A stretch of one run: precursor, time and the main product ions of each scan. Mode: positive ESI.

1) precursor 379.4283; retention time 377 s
201.0737 25;
215.0939 33;
219.0846 33;
297.1360 28;
325.1423 44;
329.1719 31;
343.1312 40;
347.1989 93;
348.1621 19;
361.1308 100

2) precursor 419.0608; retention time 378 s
261.1334 100;
262.1209 18;
279.1813 4;
373.2500 4;
383.1929 5;
399.2144 4;
401.1993 49;
402.2390 12

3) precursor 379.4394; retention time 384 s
293.1709 3;
311.1780 8;
325.1934 4;
329.1861 39;
330.2252 7;
343.2041 8;
347.1785 100;
348.1868 14;
359.1127 5;
361.1784 16

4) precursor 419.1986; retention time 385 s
261.1193 100;
262.1295 17;
279.1730 5;
373.1692 3;
401.1897 21;
402.1595 5

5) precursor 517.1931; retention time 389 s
203.0095 6;
259.0014 100;
260.0297 18;
431.0604 6;
453.0302 6;
456.9639 3;
471.0565 6;
480.9676 5;
497.9873 6;
498.9740 15

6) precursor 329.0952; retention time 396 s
145.0686 11;
147.0771 15;
187.1206 24;
247.0982 11;
251.1158 9;
273.1470 21;
293.1606 45;
309.1603 14;
311.1517 100;
312.1208 14

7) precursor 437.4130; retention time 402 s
211.1041 9;
380.1656 6;
393.2354 3;
401.1837 100;
402.1575 32;
403.2082 5;
409.1922 12;
419.1628 21;
420.2055 4

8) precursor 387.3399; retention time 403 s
163.0182 4;
229.1308 19;
247.1169 100;
248.1133 7;
341.1014 7;
369.1506 32;
370.1768 4

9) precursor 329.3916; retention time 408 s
147.1108 8;
187.1694 16;
189.1750 10;
265.2236 10;
273.1448 10;
283.2283 11;
293.1750 55;
294.1411 10;
311.1423 100;
312.1700 17

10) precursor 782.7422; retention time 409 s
400.0698 11;
401.1068 11;
403.1998 7;
419.0965 13;
540.0981 16;
728.2277 11;
746.2877 100;
747.2855 60;
764.2599 91;
765.2369 43

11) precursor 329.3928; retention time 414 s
147.0760 15;
187.1487 11;
189.1817 12;
255.0978 13;
269.1220 9;
273.1439 17;
293.1622 52;
294.1655 9;
311.1360 100;
312.1221 22

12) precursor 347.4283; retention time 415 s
189.1376 4;
311.1766 10;
312.1667 3;
329.1671 100;
330.1621 21

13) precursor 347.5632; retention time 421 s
221.0917 10;
251.1887 3;
293.1170 4;
311.2002 12;
329.1454 100;
330.1599 21;
331.1791 4

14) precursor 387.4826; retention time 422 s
162.9748 36;
229.1070 100;
230.1084 19;
231.1210 54;
247.1437 9;
341.1888 5;
343.2009 4;
369.1717 53;
370.1585 15;
371.1718 38

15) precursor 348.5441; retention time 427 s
185.0705 8;
203.1000 10;
221.0810 27;
233.1646 5;
251.1154 10;
311.1543 10;
313.1908 8;
329.1733 100;
330.1882 22;
331.1924 17

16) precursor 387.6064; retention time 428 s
162.9897 21;
229.1057 100;
230.1290 8;
231.1552 13;
245.0737 3;
246.0817 5;
247.1509 19;
369.1201 51;
370.1306 13;
371.1254 41

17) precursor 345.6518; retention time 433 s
145.0758 13;
281.2065 9;
287.1099 51;
288.1140 11;
291.1352 11;
299.1870 11;
309.1303 43;
327.1631 100;
328.1697 20;
329.1903 23

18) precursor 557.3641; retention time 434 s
307.0218 100;
307.9955 13;
309.0166 5;
473.2621 3;
512.9854 5;
530.9961 5;
539.0374 3;
540.1686 3;
541.0220 20

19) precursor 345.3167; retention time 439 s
145.0975 11;
187.0935 12;
287.1058 51;
293.1880 13;
299.1200 17;
309.1962 30;
311.1339 25;
325.2034 21;
327.1505 100;
328.1608 15

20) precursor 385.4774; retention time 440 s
163.0230 37;
213.1828 9;
227.0818 100;
228.0636 13;
229.0988 76;
245.0839 23;
339.2040 8;
367.1578 84;
368.1176 19;
369.1550 33

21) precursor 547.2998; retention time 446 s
216.9932 12;
273.0352 59;
273.9619 7;
274.9904 100;
276.0125 11;
461.0287 12;
469.0049 9;
485.0251 16;
510.9844 14;
528.9990 30

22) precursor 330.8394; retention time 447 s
187.1275 24;
189.1120 19;
201.1116 18;
221.0520 16;
255.1310 14;
293.0869 32;
295.1958 24;
311.1210 100;
312.1917 15;
313.1594 61

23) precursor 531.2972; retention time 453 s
217.0270 15;
245.0106 8;
259.0241 100;
260.0041 17;
272.9837 52;
445.0015 14;
446.0953 8;
466.9934 11;
485.0292 9;
512.9730 13

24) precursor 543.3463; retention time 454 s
175.0249 14;
203.0101 30;
244.9980 100;
245.9872 10;
297.0078 26;
299.0066 81;
300.0149 11;
515.0010 37;
516.0241 11;
525.0098 39

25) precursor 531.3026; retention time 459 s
217.0342 18;
259.0162 100;
259.9987 12;
272.9846 43;
273.9938 5;
445.0428 17;
467.0275 9;
484.9775 6;
513.0375 13;
514.0246 6

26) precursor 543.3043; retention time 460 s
203.0031 30;
245.0209 90;
296.9667 17;
298.9859 63;
501.0733 100;
515.0303 34;
524.0443 69;
525.0137 65;
525.9926 19;
527.0205 24

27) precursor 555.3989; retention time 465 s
437.0092 17;
451.0445 14;
469.0456 19;
483.0426 14;
484.0789 6;
511.0081 12;
512.0308 9;
512.9877 6;
527.0131 100;
527.9888 34

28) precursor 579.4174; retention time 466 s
219.0288 53;
259.0364 32;
497.0212 55;
499.0028 36;
525.0117 36;
542.9890 33;
545.0250 58;
560.1495 38;
561.0217 100;
562.0533 38

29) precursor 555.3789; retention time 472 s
437.0665 18;
451.0668 12;
469.0543 17;
483.0432 15;
511.0514 18;
512.9868 7;
527.0291 100;
528.0092 34;
528.9951 7;
536.1553 6

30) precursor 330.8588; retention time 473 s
189.1516 7;
191.1418 10;
221.1434 4;
253.1275 5;
267.2203 3;
277.1891 6;
295.1784 37;
296.1507 7;
313.1720 100;
314.1636 20

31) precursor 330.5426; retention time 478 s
187.1313 13;
189.1548 11;
221.1022 13;
247.0851 9;
273.1149 15;
293.1459 31;
295.1509 20;
311.1562 100;
312.1678 20;
313.1751 41

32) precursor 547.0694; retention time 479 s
273.0406 100;
274.9993 20;
324.9921 20;
461.0489 30;
483.0150 49;
501.0161 58;
502.0618 18;
511.0169 25;
529.0074 60;
529.9851 20

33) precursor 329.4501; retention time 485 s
187.1154 27;
189.1465 12;
201.1144 12;
247.1079 19;
251.1560 14;
255.0799 16;
273.0726 21;
293.1568 59;
311.1455 100;
312.1737 21

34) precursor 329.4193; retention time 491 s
145.0822 14;
147.0765 12;
187.1382 29;
189.1299 17;
247.0962 13;
255.1066 14;
273.1178 23;
293.1526 50;
311.1797 100;
312.1731 24

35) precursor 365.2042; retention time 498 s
197.0674 36;
215.0543 22;
223.1047 28;
309.1620 21;
319.1807 22;
327.1566 34;
329.1718 67;
345.1443 100;
346.1446 14;
347.1769 72

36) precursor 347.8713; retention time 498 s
185.0839 12;
203.0586 17;
221.0864 41;
251.0937 11;
295.1724 13;
311.1697 13;
313.1909 20;
329.1752 100;
330.1627 24;
331.1727 30

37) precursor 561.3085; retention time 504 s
481.1042 29;
482.0741 14;
497.0389 57;
498.0350 14;
499.0834 41;
515.0216 20;
525.0686 27;
526.0392 12;
542.9935 100;
544.0178 28

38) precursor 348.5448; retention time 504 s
203.1150 9;
221.1144 10;
223.0874 17;
293.1680 17;
311.1522 43;
312.1940 12;
313.1943 11;
329.1833 100;
330.2006 22;
331.2087 37

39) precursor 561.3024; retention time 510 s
273.0350 15;
481.0595 34;
497.0479 52;
499.0312 42;
500.0820 13;
515.0421 23;
517.0208 12;
525.0186 37;
543.0166 100;
544.0162 38

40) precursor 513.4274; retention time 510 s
441.0262 24;
453.0438 30;
457.0113 26;
469.0600 100;
470.0105 54;
471.0531 20;
484.9990 33;
494.9792 49;
496.0243 19;
496.9952 24

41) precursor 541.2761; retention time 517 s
485.0674 28;
498.0928 10;
499.0287 100;
499.9845 30;
501.0156 9;
513.0168 92;
514.0186 25;
515.0181 7;
522.9856 7;
526.0034 13

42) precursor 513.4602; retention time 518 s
333.9271 17;
401.1116 28;
403.2316 23;
453.0124 19;
468.0183 17;
469.0323 100;
470.0241 22;
485.0666 26;
495.2444 37;
497.1311 37

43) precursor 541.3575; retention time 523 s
485.0385 28;
486.0539 9;
498.0515 10;
499.0115 100;
500.0096 34;
513.0270 77;
514.0366 22;
515.0239 8;
524.9728 6;
525.9312 8

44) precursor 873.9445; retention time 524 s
585.0096 8;
629.2792 7;
742.4416 29;
743.4511 14;
760.4315 13;
811.5427 17;
827.6048 14;
828.5807 10;
855.5482 100;
856.4886 40

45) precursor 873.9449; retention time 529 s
545.0696 16;
546.0326 13;
585.0308 48;
742.4562 31;
827.5176 12;
853.2560 37;
854.2230 26;
855.5147 100;
856.5162 37;
857.1047 23

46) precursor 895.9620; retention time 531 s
603.0579 14;
754.4991 24;
839.5843 17;
849.5576 30;
850.5171 14;
867.5427 100;
868.5340 40;
875.2267 57;
876.2156 24;
877.2204 16

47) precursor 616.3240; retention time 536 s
285.0136 7;
357.9851 6;
376.0329 16;
377.0150 5;
597.2469 7;
597.9927 100;
598.9569 31;
599.9871 13

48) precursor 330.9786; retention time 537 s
185.1099 9;
189.1439 16;
191.1219 14;
221.1142 18;
253.1352 11;
295.1516 54;
296.1563 11;
311.2081 11;
313.1626 100;
314.1603 17

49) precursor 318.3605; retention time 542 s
265.2091 8;
270.2916 9;
282.2651 62;
283.2542 8;
300.2675 100;
301.2487 16

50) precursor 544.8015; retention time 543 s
244.9774 3;
273.0444 15;
274.0592 4;
499.0764 6;
517.0839 6;
518.0719 4;
525.0170 100;
525.9877 34;
527.0257 32;
528.0188 8

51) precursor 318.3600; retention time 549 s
120.1430 6;
123.0843 4;
265.2199 9;
270.2345 4;
271.1647 4;
282.2371 44;
283.2407 8;
299.1592 4;
300.2822 100;
301.2857 14

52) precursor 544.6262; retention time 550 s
217.0094 9;
245.0002 10;
273.0455 61;
489.0722 11;
499.0497 16;
517.0707 32;
525.0228 35;
526.0181 13;
527.0377 100;
528.0171 28

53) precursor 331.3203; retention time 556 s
187.1348 5;
189.1662 15;
191.1680 9;
221.1239 5;
253.1686 5;
277.1907 7;
295.1809 58;
296.1729 12;
313.1770 100;
314.1770 24

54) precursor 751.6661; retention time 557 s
435.3426 27;
436.3292 15;
575.3188 15;
593.3101 100;
594.3008 40;
595.3585 11;
715.3152 17;
732.3107 13;
733.3694 30;
734.3192 11

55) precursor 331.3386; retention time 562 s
187.1400 5;
189.1698 15;
191.1520 6;
221.0959 6;
277.1769 7;
295.1846 57;
296.1808 12;
311.2181 6;
313.1639 100;
314.1785 18

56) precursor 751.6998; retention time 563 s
435.3247 30;
436.3611 10;
575.3140 14;
576.3032 5;
593.3240 100;
594.3229 40;
595.3320 8;
611.2971 5;
733.3637 20;
734.3966 8

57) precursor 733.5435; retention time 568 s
435.3401 51;
436.3158 17;
575.3303 77;
576.3089 32;
593.3115 100;
594.3258 41;
713.3332 11;
715.3445 39;
716.4056 21;
731.3297 14

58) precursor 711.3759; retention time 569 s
311.1785 10;
329.1987 91;
330.2006 24;
347.1738 47;
365.1562 19;
691.1717 8;
692.8707 13;
693.3018 100;
694.0619 21;
694.3037 35

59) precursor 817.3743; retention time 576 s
524.1447 21;
527.0634 30;
528.0417 38;
545.0522 42;
755.1249 29;
781.0386 27;
797.1716 35;
798.1345 23;
799.1008 100;
800.0796 45

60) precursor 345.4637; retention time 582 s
189.1885 13;
191.1425 14;
267.1838 10;
277.2064 14;
295.1601 80;
296.1657 26;
313.1599 59;
314.1931 16;
327.1952 100;
328.1757 16

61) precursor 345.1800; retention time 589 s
187.0878 17;
282.2087 22;
285.1320 12;
295.2057 40;
300.2576 100;
309.2250 13;
313.1831 24;
326.3094 34;
327.1605 86;
328.0779 11

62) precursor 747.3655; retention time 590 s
385.1918 100;
591.2949 73;
607.2966 82;
608.2512 29;
609.3077 41;
693.2561 57;
727.0916 76;
728.0983 54;
729.1149 45;
729.3781 49

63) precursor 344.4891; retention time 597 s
102.1305 48;
120.1496 86;
187.2098 11;
225.1100 10;
295.1220 22;
300.3042 100;
301.3386 14;
313.2197 14;
326.2981 18;
327.1340 34

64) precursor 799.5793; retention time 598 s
506.0909 8;
507.0988 33;
508.1130 14;
524.1117 13;
525.0626 9;
763.1825 11;
779.3425 14;
780.1581 100;
781.1034 99;
782.0677 39

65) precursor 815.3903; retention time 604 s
506.1263 30;
507.0968 18;
524.1093 68;
525.0847 22;
779.1290 8;
780.1168 9;
795.2079 8;
796.1943 30;
797.1516 100;
798.0524 76

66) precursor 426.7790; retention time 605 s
149.1117 46;
209.1251 43;
243.0988 67;
244.0853 80;
245.1278 62;
267.1535 93;
285.1473 95;
339.1631 96;
407.2196 100;
409.2680 83

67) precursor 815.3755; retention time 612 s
523.0106 37;
524.0455 43;
524.9859 13;
540.9811 18;
542.0388 17;
779.0272 12;
795.1605 11;
796.0857 20;
797.0428 100;
798.0532 55

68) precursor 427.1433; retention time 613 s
267.1280 23;
315.0330 81;
316.0463 46;
327.0219 39;
339.1929 24;
355.0238 74;
356.0622 39;
407.2440 56;
409.2801 100;
410.2780 23

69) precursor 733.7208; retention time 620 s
435.3416 50;
436.3245 20;
527.1824 11;
575.3175 100;
576.3229 36;
577.3375 7;
593.3189 78;
594.2948 29;
715.3405 14;
716.3486 7

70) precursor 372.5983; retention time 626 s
116.1382 76;
117.1195 6;
265.2119 5;
282.3025 39;
283.2889 9;
300.2765 100;
301.2701 23;
336.3147 8;
354.3134 41;
355.2926 8

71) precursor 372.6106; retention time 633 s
116.1064 72;
282.2830 34;
283.2536 36;
284.1766 4;
300.2729 100;
301.2795 17;
310.3703 6;
336.2911 5;
354.3207 34;
355.3080 6

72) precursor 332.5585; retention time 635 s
189.1737 14;
191.1692 10;
221.0889 5;
223.1292 4;
253.1604 4;
277.1803 6;
295.2032 52;
296.1685 10;
313.1900 100;
314.1704 20

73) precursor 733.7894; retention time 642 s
435.3242 37;
436.3125 13;
575.3024 51;
576.3312 16;
593.3387 100;
594.3100 33;
595.3563 7;
715.3494 31;
716.2894 14;
731.3334 14

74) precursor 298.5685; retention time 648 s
153.9906 30;
171.0845 18;
183.1559 60;
195.0221 30;
257.0844 21;
262.0748 67;
269.9903 17;
278.9624 64;
279.2115 100;
282.2398 14

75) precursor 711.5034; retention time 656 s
329.1538 28;
347.1710 21;
365.1840 18;
367.2082 100;
368.1919 19;
573.2755 48;
691.3192 32;
692.1486 12;
693.2493 28;
694.3127 13

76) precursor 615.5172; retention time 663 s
393.0190 19;
421.0276 21;
435.0540 14;
453.0676 77;
454.0827 15;
479.0879 61;
579.1388 32;
597.1885 100;
598.1669 38;
599.1555 18

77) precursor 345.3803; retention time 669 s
189.1321 23;
191.1515 25;
235.0806 13;
277.1083 16;
295.1615 100;
296.1250 28;
313.1954 71;
314.2138 21;
327.1813 93;
328.2053 26

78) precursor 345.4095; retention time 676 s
189.1464 14;
191.1682 18;
235.0787 10;
267.1530 13;
277.1134 10;
295.1691 65;
313.1684 61;
326.3323 17;
327.2076 100;
328.2166 11

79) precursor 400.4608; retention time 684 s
201.1444 5;
311.2744 100;
312.2717 15;
341.2770 6;
356.1855 8;
369.1648 72;
370.1790 6;
372.1949 5;
382.2027 27;
383.2448 7

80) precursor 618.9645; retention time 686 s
273.0812 26;
320.1987 23;
479.3292 42;
499.3274 37;
571.1848 13;
581.1616 33;
583.1042 23;
599.1672 100;
600.1659 65;
601.1776 45

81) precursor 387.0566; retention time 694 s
273.0983 45;
274.0853 38;
321.1473 47;
323.2837 37;
327.2754 31;
334.9907 36;
341.1796 49;
344.1471 53;
367.1868 100;
369.2162 96

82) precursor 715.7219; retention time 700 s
435.3121 33;
436.3308 15;
575.3221 100;
576.3158 43;
577.3063 11

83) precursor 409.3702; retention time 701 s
213.1158 31;
251.1351 21;
267.1296 100;
268.1442 18;
309.1898 47;
321.1731 31;
334.1050 36;
335.0575 19;
378.1233 24;
391.2383 27

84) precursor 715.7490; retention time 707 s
335.1282 7;
369.2248 13;
435.2895 31;
436.2883 11;
575.3103 100;
576.2803 28;
577.2921 23;
678.3531 7;
695.4442 14;
696.4741 10

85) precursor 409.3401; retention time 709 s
213.1258 39;
267.1390 100;
268.1242 23;
309.2079 51;
321.1924 41;
334.1211 54;
335.1119 36;
378.1644 34;
389.2553 41;
391.2345 100

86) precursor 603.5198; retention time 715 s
332.0186 20;
375.1210 30;
465.1865 18;
499.1246 35;
558.3533 23;
584.0666 49;
585.1584 100;
586.1982 33;
586.9294 27;
587.3162 27

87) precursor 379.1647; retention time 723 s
145.0909 28;
159.1191 28;
185.1187 17;
199.1409 34;
201.1244 17;
239.1552 27;
253.1609 100;
293.1865 33;
295.1982 88;
309.2125 80

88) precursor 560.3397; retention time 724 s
381.3040 18;
383.3410 21;
391.2814 42;
393.2840 23;
401.3004 35;
409.2784 39;
427.2900 100;
428.2964 26;
542.2697 96;
543.2750 27

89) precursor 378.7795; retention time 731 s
142.0944 21;
157.0656 87;
159.1110 95;
171.1078 100;
185.0929 16;
197.0881 42;
211.0918 18;
251.1337 36;
253.1466 54;
293.1742 29

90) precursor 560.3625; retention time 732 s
383.3365 20;
391.2640 68;
409.3518 29;
410.2793 28;
427.2534 63;
428.2891 22;
499.2245 25;
541.3094 38;
542.2817 100;
543.2377 62

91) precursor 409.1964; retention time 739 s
199.1219 9;
211.1462 62;
212.0828 13;
225.1193 8;
251.1600 12;
267.1019 12;
269.1830 100;
270.1766 15;
285.1887 12;
391.2589 23

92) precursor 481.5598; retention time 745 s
355.1949 100;
356.1873 23;
453.3619 10

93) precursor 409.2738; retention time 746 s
211.1151 64;
269.1235 100;
281.1113 17;
283.1508 23;
284.0773 15;
285.2184 16;
295.1504 27;
351.2517 17;
389.2324 13;
391.2173 56

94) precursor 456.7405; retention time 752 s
200.1652 100;
201.1734 8;
282.3290 7;
300.2570 30;
301.2219 6;
331.0672 6;
376.0782 9;
437.2354 4;
438.4258 10;
439.3451 8

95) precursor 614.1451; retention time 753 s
238.0085 4;
277.9882 3;
332.1206 12;
334.0909 100;
335.1132 21;
385.7242 4;
430.1883 7;
431.1940 10;
503.1221 4;
596.3182 3

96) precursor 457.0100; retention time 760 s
187.0780 7;
200.2483 14;
245.0606 13;
247.1100 19;
297.0923 20;
421.2375 53;
422.2589 28;
438.3839 8;
439.2481 100;
440.2642 24

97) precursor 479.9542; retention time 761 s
303.0373 8;
318.0561 5;
334.1352 4;
355.1841 23;
433.2256 24;
443.2488 55;
444.2941 14;
461.2381 100;
462.2433 25;
463.2637 11

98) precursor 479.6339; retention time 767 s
334.1284 19;
355.1913 60;
433.0822 33;
434.2479 22;
435.4040 12;
443.2393 33;
451.2570 22;
461.2545 100;
462.2290 50;
463.2414 44

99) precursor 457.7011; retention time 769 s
212.2074 27;
247.0446 11;
366.4161 100;
367.4167 24;
397.3261 18;
411.2297 13;
421.2314 29;
438.3282 19;
439.2648 42;
440.2580 15

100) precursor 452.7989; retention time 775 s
172.2093 5;
184.1779 6;
310.3757 12;
312.3615 100;
313.3442 22

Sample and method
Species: Fungi
MS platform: amaZon X
Preparation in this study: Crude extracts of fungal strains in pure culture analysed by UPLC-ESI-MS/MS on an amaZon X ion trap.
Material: crude extract of pure fungal culture
Method: UPLC-ESI-MS/MS, amaZon X
Setting: root endosphere isolate
Title: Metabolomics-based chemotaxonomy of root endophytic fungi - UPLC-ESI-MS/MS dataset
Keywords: Endophytes, Fungi
